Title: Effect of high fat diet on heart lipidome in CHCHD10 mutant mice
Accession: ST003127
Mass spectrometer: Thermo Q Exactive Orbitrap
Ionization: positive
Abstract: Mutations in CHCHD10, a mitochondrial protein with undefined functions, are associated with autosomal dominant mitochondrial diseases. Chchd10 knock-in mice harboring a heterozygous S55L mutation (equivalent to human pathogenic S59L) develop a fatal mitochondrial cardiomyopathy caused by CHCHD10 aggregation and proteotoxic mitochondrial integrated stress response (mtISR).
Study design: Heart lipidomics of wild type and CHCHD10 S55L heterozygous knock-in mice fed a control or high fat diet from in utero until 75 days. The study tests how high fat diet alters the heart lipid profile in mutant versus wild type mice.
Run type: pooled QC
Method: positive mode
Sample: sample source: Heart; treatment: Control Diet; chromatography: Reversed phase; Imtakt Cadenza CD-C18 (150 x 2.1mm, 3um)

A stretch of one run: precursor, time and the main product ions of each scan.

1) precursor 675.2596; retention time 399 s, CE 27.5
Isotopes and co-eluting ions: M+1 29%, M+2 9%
184.0730:100% 675.2620:90% 413.3604:11% 246.9078:10% 521.2355:10% 458.4039:9% 56.9889:7%

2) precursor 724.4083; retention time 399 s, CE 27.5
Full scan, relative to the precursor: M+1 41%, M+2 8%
88.1120:100% 88.0756:3%

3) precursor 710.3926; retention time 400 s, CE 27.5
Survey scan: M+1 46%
74.0964:100% 74.0599:3% 581.2383:2%

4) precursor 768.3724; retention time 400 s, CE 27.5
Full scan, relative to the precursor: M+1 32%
132.0766:100% 90.0549:7% 132.1017:5%

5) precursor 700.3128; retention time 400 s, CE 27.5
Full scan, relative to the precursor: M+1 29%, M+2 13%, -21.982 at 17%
659.2857:100% 584.2510:3% 660.2878:3% 700.3132:3% 583.2484:3%

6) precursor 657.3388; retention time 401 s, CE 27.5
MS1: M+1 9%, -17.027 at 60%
584.2505:100% 583.2473:46% 640.3132:41% 528.1879:24% 527.1844:17% 582.2452:6% 639.3108:6% 526.1800:5% 395.0904:5% 390.9935:4% 64.9167:4% 471.1241:4% 394.0883:3% 339.0280:3%

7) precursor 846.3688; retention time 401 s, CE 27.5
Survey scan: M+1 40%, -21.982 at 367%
659.2851:100% 210.0733:28% 184.0732:15% 659.3983:2%

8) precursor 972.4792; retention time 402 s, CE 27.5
581.2416:100% 637.3041:60% 525.1796:24% 582.2438:9% 638.3090:9% 393.0868:6% 337.0231:3%

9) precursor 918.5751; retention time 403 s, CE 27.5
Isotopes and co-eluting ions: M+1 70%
581.2418:100% 525.1799:31% 637.3042:31% 393.0847:13% 282.2784:3% 469.1188:3% 337.0239:3% 582.2485:2% 805.3073:2% 271.0323:2% 391.8002:2% 57.0704:2%

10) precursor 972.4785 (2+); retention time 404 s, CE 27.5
637.3040:100% 581.2418:77% 638.3071:34% 582.2457:19% 525.1787:14% 91.8091:12% 1237.1967:4% 526.1868:4% 64.5820:4% 1456.8911:3% 434.4816:3% 70.8111:3% 677.2366:3% 376.1339:3%

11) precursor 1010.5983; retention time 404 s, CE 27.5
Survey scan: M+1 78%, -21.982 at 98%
374.3022:100% 375.3051:4%

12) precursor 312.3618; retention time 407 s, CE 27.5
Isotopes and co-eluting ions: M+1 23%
312.3616:100% 60.0810:1% 78.0872:1%
